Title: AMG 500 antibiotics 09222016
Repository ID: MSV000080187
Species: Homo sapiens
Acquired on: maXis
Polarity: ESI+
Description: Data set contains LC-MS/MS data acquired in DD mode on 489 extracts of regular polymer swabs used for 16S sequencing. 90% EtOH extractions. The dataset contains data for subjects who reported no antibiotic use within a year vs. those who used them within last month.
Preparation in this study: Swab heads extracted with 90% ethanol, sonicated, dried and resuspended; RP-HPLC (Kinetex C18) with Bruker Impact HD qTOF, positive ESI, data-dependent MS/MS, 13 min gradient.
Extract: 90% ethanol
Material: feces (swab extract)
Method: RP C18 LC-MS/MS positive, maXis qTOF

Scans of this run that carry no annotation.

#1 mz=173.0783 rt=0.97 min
"Mass","abundance"
"86.096","100"
"127.110","117"
"131.929","86"
"132.004","83"
"134.946","92"
"148.982","97"
"149.942","57"
"150.010","226"
"154.081","94"
"163.007","69"
"165.022","80"
"173.079","999"

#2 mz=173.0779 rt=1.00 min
"Mass","abundance"
"90.899","37"
"95.087","62"
"100.878","52"
"103.055","56"
"113.964","69"
"118.068","30"
"130.090","43"
"131.932","71"
"148.980","84"
"149.943","180"
"150.016","167"
"155.974","51"
"160.978","52"
"162.009","69"
"173.079","999"

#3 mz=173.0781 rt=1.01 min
"Mass","abundance"
"84.083","95"
"84.962","70"
"92.056","52"
"102.974","68"
"104.014","109"
"105.034","54"
"105.871","33"
"106.983","58"
"107.049","142"
"109.965","56"
"122.021","200"
"126.968","52"
"132.000","76"
"140.028","64"
"148.973","107"
"150.014","189"
"150.965","52"
"162.007","64"
"171.041","60"
"173.079","999"

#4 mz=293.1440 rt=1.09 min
"Mass","abundance"
"89.059","82"
"119.000","111"
"122.026","101"
"125.069","69"
"129.066","63"
"145.011","50"
"170.974","93"
"172.895","84"
"183.081","99"
"187.030","95"
"191.115","88"
"195.035","40"
"197.048","38"
"205.018","57"
"207.034","46"
"217.164","109"
"217.988","46"
"219.098","105"
"223.031","120"
"225.038","55"
"241.039","185"
"242.042","44"
"242.883","53"
"248.170","53"
"252.087","53"
"253.031","61"
"257.100","63"
"265.061","59"
"265.948","57"
"269.033","164"
"270.070","55"
"277.101","99"
"287.006","40"
"291.044","69"
"291.112","53"
"293.146","999"

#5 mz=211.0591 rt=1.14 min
"Mass","abundance"
"87.036","96"
"109.100","120"
"134.009","152"
"149.023","999"
"150.027","124"
"164.944","48"
"175.096","193"
"175.125","104"
"176.101","96"
"183.022","96"
"184.120","177"
"192.105","104"
"204.938","92"
"205.935","165"

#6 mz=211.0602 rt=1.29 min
"Mass","abundance"
"131.983","178"
"147.109","89"
"149.024","999"
"149.058","63"
"150.023","141"
"182.119","69"
"184.124","115"
"186.969","57"
"195.138","63"
"199.075","98"
"206.035","83"

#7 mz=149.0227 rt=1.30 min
"Mass","abundance"
"83.089","110"
"90.905","96"
"129.062","127"
"138.995","130"
"149.023","999"

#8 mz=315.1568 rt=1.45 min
"Mass","abundance"
"89.060","100"
"111.072","137"
"113.059","123"
"144.077","163"
"156.096","130"
"161.063","170"
"163.028","376"
"166.087","270"
"171.058","123"
"176.938","90"
"177.057","127"
"177.108","93"
"181.037","70"
"189.041","73"
"200.053","127"
"207.052","83"
"222.018","80"
"227.891","146"
"228.044","63"
"235.050","67"
"235.121","113"
"243.092","113"
"251.083","170"
"253.880","130"
"263.908","90"
"265.072","80"
"271.130","120"
"277.090","90"
"284.932","150"
"291.901","180"
"293.147","100"
"293.895","113"
"297.031","83"
"313.119","113"
"313.196","80"
"315.154","999"

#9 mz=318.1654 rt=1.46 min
"Mass","abundance"
"89.059","77"
"94.063","77"
"97.967","54"
"155.065","54"
"156.135","80"
"159.967","185"
"164.913","80"
"185.084","72"
"193.028","85"
"202.139","69"
"203.126","51"
"223.201","44"
"266.870","123"
"272.018","116"
"277.057","46"
"288.916","105"
"293.918","64"
"302.828","64"
"305.866","85"
"312.135","64"
"316.232","67"
"318.166","999"

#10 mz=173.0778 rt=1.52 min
"Mass","abundance"
"84.959","99"
"88.016","113"
"109.102","116"
"112.956","120"
"122.021","123"
"127.110","130"
"136.069","65"
"136.933","120"
"142.978","171"
"144.958","110"
"145.075","226"
"148.979","226"
"149.945","137"
"150.019","219"
"153.954","82"
"156.141","308"
"165.049","48"
"173.077","999"

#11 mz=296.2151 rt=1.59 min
"Mass","abundance"
"88.074","49"
"89.061","55"
"95.083","28"
"97.100","48"
"98.097","32"
"99.043","27"
"101.055","33"
"111.083","33"
"116.072","45"
"119.015","35"
"120.069","37"
"125.907","36"
"133.064","30"
"147.100","25"
"148.978","40"
"154.161","25"
"156.136","27"
"158.118","188"
"161.038","37"
"163.085","32"
"176.120","42"
"180.176","40"
"180.804","26"
"180.985","50"
"208.055","26"
"225.041","33"
"233.061","34"
"235.102","44"
"238.163","53"
"240.242","30"
"257.250","26"
"258.119","41"
"264.066","26"
"285.899","31"
"287.713","46"
"296.214","999"

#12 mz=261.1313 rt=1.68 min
"Mass","abundance"
"116.001","106"
"123.085","99"
"151.001","113"
"186.953","117"
"192.043","124"
"200.205","92"
"201.187","155"
"231.150","134"
"239.955","95"
"255.884","67"
"259.111","297"
"261.130","999"

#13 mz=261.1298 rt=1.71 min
"Mass","abundance"
"81.033","80"
"119.052","39"
"139.112","116"
"154.056","116"
"171.942","63"
"179.175","70"
"186.930","61"
"231.109","85"
"243.093","73"
"243.969","44"
"256.124","61"
"259.111","85"
"261.130","999"

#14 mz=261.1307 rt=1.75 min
"Mass","abundance"
"123.079","92"
"135.080","120"
"174.227","50"
"214.934","64"
"225.050","92"
"236.950","103"
"259.122","103"
"261.128","999"

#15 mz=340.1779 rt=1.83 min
"Mass","abundance"
"84.958","42"
"89.058","53"
"90.062","50"
"129.092","50"
"133.083","112"
"140.061","22"
"147.031","51"
"157.079","19"
"166.087","51"
"171.136","35"
"178.087","53"
"180.961","28"
"208.134","47"
"215.024","58"
"216.031","33"
"221.100","26"
"221.143","50"
"252.088","49"
"254.106","25"
"265.165","47"
"287.882","31"
"294.267","40"
"295.191","40"
"312.153","32"
"315.887","117"
"317.860","35"
"330.183","37"
"331.228","58"
"337.087","44"
"340.177","999"

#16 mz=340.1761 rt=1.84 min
"Mass","abundance"
"83.020","58"
"84.959","73"
"87.036","56"
"89.060","121"
"132.986","58"
"144.073","133"
"179.062","73"
"182.973","82"
"190.063","85"
"190.999","85"
"209.063","68"
"226.751","194"
"263.811","73"
"287.081","75"
"287.892","58"
"300.054","77"
"308.131","77"
"310.975","80"
"315.877","73"
"322.132","102"
"325.101","87"
"337.895","53"
"338.170","128"
"340.174","999"

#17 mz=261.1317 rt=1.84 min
"Mass","abundance"
"95.049","127"
"97.101","49"
"118.922","148"
"134.995","111"
"223.050","111"
"237.974","105"
"241.913","84"
"257.180","102"
"259.110","152"
"261.129","999"

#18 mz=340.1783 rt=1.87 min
"Mass","abundance"
"133.085","16"
"142.093","44"
"144.080","87"
"164.997","37"
"208.068","22"
"215.084","43"
"221.136","34"
"251.119","24"
"259.155","50"
"262.991","82"
"267.119","62"
"272.970","25"
"275.830","26"
"277.867","53"
"279.154","40"
"287.034","37"
"289.924","26"
"296.728","84"
"299.997","50"
"302.840","66"
"311.134","29"
"316.874","25"
"331.214","38"
"337.834","25"
"338.165","51"
"338.666","43"
"340.179","999"

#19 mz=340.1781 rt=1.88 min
"Mass","abundance"
"84.076","43"
"85.100","34"
"111.968","36"
"133.085","30"
"145.967","59"
"148.057","41"
"166.090","87"
"169.099","29"
"177.108","57"
"179.022","22"
"183.913","35"
"185.088","37"
"193.124","34"
"195.025","54"
"212.110","31"
"226.204","22"
"236.134","33"
"240.920","38"
"248.934","21"
"255.081","37"
"260.080","27"
"265.256","37"
"271.758","32"
"294.104","46"
"314.209","44"
"315.892","32"
"338.168","37"
"340.180","999"

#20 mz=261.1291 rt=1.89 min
"Mass","abundance"
"133.101","101"
"186.936","94"
"195.978","49"
"197.013","59"
"204.944","80"
"236.951","70"
"237.001","91"
"237.911","129"
"253.961","112"
"261.129","999"

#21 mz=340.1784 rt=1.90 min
"Mass","abundance"
"87.043","41"
"113.971","17"
"122.992","40"
"124.078","52"
"124.113","52"
"127.036","41"
"133.089","129"
"147.945","47"
"149.057","62"
"166.076","47"
"166.998","36"
"174.993","59"
"177.113","37"
"179.010","24"
"182.047","70"
"231.998","27"
"254.032","64"
"266.114","30"
"270.884","40"
"272.003","52"
"277.873","50"
"293.091","47"
"305.864","63"
"306.842","43"
"311.182","30"
"315.885","49"
"319.963","47"
"320.303","46"
"331.178","43"
"331.219","37"
"334.863","30"
"337.671","49"
"338.168","94"
"340.179","999"

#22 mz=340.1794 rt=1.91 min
"Mass","abundance"
"89.059","216"
"131.988","29"
"133.055","45"
"135.106","55"
"148.971","23"
"151.016","25"
"166.092","32"
"166.999","24"
"177.110","31"
"185.153","26"
"189.005","29"
"200.983","32"
"207.063","33"
"220.960","24"
"258.166","21"
"267.012","27"
"279.108","30"
"282.106","32"
"291.859","24"
"295.112","39"
"298.898","27"
"303.741","35"
"308.191","32"
"315.892","33"
"316.031","25"
"318.797","26"
"334.162","25"
"338.175","90"
"338.199","55"
"340.177","999"

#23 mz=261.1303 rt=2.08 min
"Mass","abundance"
"120.984","104"
"220.865","45"
"237.945","62"
"259.119","59"
"261.127","999"

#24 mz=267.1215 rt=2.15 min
"Mass","abundance"
"81.071","122"
"83.016","224"
"119.003","151"
"125.132","161"
"127.072","214"
"132.090","156"
"136.074","156"
"137.062","88"
"159.116","63"
"195.035","229"
"203.104","234"
"207.098","136"
"208.105","122"
"209.095","234"
"216.966","68"
"218.072","88"
"220.095","146"
"223.038","166"
"225.779","97"
"227.072","249"
"231.063","224"
"235.036","200"
"245.048","117"
"245.985","175"
"249.110","244"
"265.238","132"
"267.121","999"

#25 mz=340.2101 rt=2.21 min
"Mass","abundance"
"80.054","171"
"87.043","59"
"89.060","999"
"90.066","44"
"102.069","345"
"107.069","70"
"111.074","46"
"124.080","137"
"133.086","614"
"155.100","46"
"177.112","282"
"178.116","41"

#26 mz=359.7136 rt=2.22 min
"Mass","abundance"
"80.055","206"
"89.059","999"
"102.071","223"
"104.078","179"
"132.962","174"
"133.089","956"
"134.942","174"
"144.077","782"
"145.017","163"
"152.155","157"
"161.068","201"
"166.087","858"
"179.113","163"
"181.037","228"
"189.040","440"
"193.050","163"
"199.089","195"
"207.054","359"
"210.145","217"
"213.096","152"
"214.123","157"
"221.135","364"
"233.065","206"
"239.108","185"
"251.076","342"
"260.196","195"
"266.137","185"
"277.099","413"
"278.097","179"
"303.120","174"
"307.133","179"
"321.114","261"
"339.222","201"
"344.188","201"

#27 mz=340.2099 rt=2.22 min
"Mass","abundance"
"80.055","260"
"87.046","70"
"89.059","999"
"90.065","75"
"102.068","188"
"107.067","53"
"124.081","211"
"133.086","540"
"146.095","161"
"155.098","172"
"177.110","217"
"178.119","46"
"283.180","75"

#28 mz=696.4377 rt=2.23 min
"Mass","abundance"
"87.045","128"
"89.061","526"
"107.066","64"
"127.002","54"
"131.072","134"
"133.086","632"
"157.085","53"
"164.103","53"
"177.109","359"
"178.115","63"
"207.122","82"
"220.128","63"
"221.133","184"
"232.897","50"
"267.174","106"
"271.156","66"
"300.939","66"
"309.182","73"
"339.099","50"
"353.219","183"
"381.193","50"
"397.241","84"
"416.253","54"
"432.045","60"
"485.301","85"
"503.307","60"
"538.573","57"
"547.359","64"
"587.640","63"
"591.344","56"
"630.782","60"
"635.382","52"
"679.410","578"
"680.406","307"
"681.398","89"
"696.445","999"

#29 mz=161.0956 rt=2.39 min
"Mass","abundance"
"97.988","128"
"114.973","75"
"119.086","143"
"128.061","271"
"133.090","64"
"141.072","155"
"144.078","121"
"145.055","128"
"146.072","98"
"147.968","189"
"150.043","113"
"151.959","75"
"159.076","211"
"161.094","999"

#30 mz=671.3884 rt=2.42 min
"Mass","abundance"
"128.082","75"
"140.995","61"
"146.094","64"
"166.031","81"
"177.112","147"
"215.887","73"
"217.107","77"
"218.211","73"
"263.080","62"
"273.032","70"
"305.136","61"
"310.125","64"
"311.039","68"
"320.101","62"
"336.109","92"
"336.199","79"
"337.091","62"
"344.011","70"
"363.198","59"
"397.170","64"
"398.288","88"
"416.298","209"
"417.303","73"
"430.151","61"
"434.218","83"
"434.315","97"
"461.124","112"
"507.718","61"
"516.371","61"
"573.407","59"
"597.308","66"
"618.833","68"
"669.252","86"
"669.338","176"
"669.389","176"
"671.394","999"

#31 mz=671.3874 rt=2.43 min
"Mass","abundance"
"125.136","89"
"140.994","71"
"156.049","67"
"158.119","212"
"162.090","69"
"174.154","83"
"179.124","69"
"215.016","67"
"238.085","136"
"242.104","87"
"256.231","75"
"269.065","67"
"281.086","67"
"282.204","71"
"301.222","99"
"308.144","75"
"321.123","73"
"324.876","79"
"354.654","73"
"371.103","69"
"391.169","99"
"416.296","206"
"432.124","71"
"434.306","109"
"438.218","67"
"447.166","81"
"521.172","71"
"531.299","71"
"572.854","83"
"573.413","73"
"584.266","89"
"654.381","69"
"660.746","89"
"664.169","69"
"669.375","131"
"671.384","999"

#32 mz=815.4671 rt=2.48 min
"Mass","abundance"
"98.096","47"
"100.073","42"
"112.113","42"
"116.107","53"
"126.092","275"
"138.130","48"
"144.101","71"
"158.119","56"
"168.137","50"
"172.132","54"
"177.118","57"
"238.083","277"
"269.199","56"
"286.213","46"
"292.229","45"
"366.259","44"
"384.277","85"
"398.296","54"
"402.281","202"
"403.281","71"
"416.297","198"
"417.304","56"
"420.297","120"
"434.308","205"
"435.322","53"
"541.288","53"
"556.297","48"
"559.399","130"
"560.404","74"
"577.403","83"
"639.371","70"
"657.371","999"
"658.372","356"
"659.366","50"
"815.465","802"

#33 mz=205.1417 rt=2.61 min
"Mass","abundance"
"87.045","999"
"88.044","125"
"116.984","68"
"120.080","72"
"140.043","127"
"147.043","65"

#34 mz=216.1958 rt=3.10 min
"Mass","abundance"
"156.173","95"
"157.179","52"
"174.184","801"
"175.184","34"
"198.185","62"
"216.197","999"

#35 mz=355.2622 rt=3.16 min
"Mass","abundance"
"81.070","92"
"83.050","126"
"85.100","57"
"91.055","61"
"93.058","53"
"95.086","66"
"114.054","64"
"115.073","53"
"117.069","83"
"119.086","101"
"133.104","157"
"143.084","75"
"147.116","112"
"156.092","83"
"157.103","78"
"159.117","155"
"171.115","88"
"185.131","96"
"195.116","74"
"199.142","75"
"209.139","65"
"213.168","65"
"215.180","83"
"221.151","71"
"225.161","91"
"227.178","81"
"245.153","170"
"247.168","110"
"254.204","92"
"258.933","57"
"259.164","66"
"261.190","74"
"331.303","60"
"337.255","138"
"353.235","62"
"355.260","999"

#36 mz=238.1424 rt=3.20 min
"Mass","abundance"
"107.072","112"
"111.045","79"
"121.098","96"
"128.065","98"
"132.901","86"
"135.080","79"
"136.116","175"
"165.087","81"
"178.123","306"
"179.124","72"
"183.067","50"
"219.130","134"
"238.144","999"

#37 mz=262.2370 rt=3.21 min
"Mass","abundance"
"81.069","119"
"89.056","129"
"94.062","109"
"107.086","145"
"109.099","112"
"116.073","129"
"118.085","105"
"127.031","92"
"134.993","69"
"165.068","69"
"165.162","310"
"185.100","53"
"195.025","185"
"195.116","119"
"199.140","43"
"205.162","99"
"214.221","310"
"246.119","122"
"259.720","69"
"262.233","999"

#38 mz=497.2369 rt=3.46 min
"Mass","abundance"
"80.055","38"
"91.055","53"
"95.047","46"
"105.069","51"
"107.084","36"
"119.084","117"
"131.086","40"
"133.099","47"
"175.147","123"
"375.218","49"
"377.190","100"
"435.235","166"
"436.240","40"
"437.217","184"
"438.233","33"
"448.152","34"
"449.151","49"
"495.195","32"
"495.257","794"
"497.237","999"

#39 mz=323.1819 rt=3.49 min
"Mass","abundance"
"81.069","83"
"95.083","90"
"113.057","83"
"121.102","71"
"124.121","90"
"136.075","71"
"147.120","67"
"163.111","83"
"174.132","100"
"180.098","57"
"193.046","57"
"202.104","95"
"203.143","100"
"207.161","121"
"229.143","55"
"235.083","78"
"237.179","59"
"264.198","117"
"266.154","86"
"279.953","95"
"297.144","74"
"299.039","83"
"300.953","43"
"303.199","107"
"314.696","81"
"320.747","86"
"321.221","159"
"323.183","999"

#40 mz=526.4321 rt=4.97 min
"Mass","abundance"
"85.103","104"
"86.095","66"
"87.045","41"
"89.060","999"
"99.118","54"
"103.040","99"
"104.106","347"
"107.070","90"
"113.131","81"
"133.085","967"
"134.087","58"
"177.113","511"
"183.210","94"
"184.073","454"
"221.137","60"
"227.234","122"
"228.236","48"
"239.146","96"
"265.153","52"
"271.263","188"
"272.265","84"
"283.173","121"
"315.288","149"
"316.293","74"
"327.200","410"
"328.198","59"
"341.306","59"
"359.313","49"
"409.214","54"
"465.381","44"
"506.368","105"
"509.403","744"
"510.406","203"
"511.414","72"
"524.369","503"
"526.432","194"
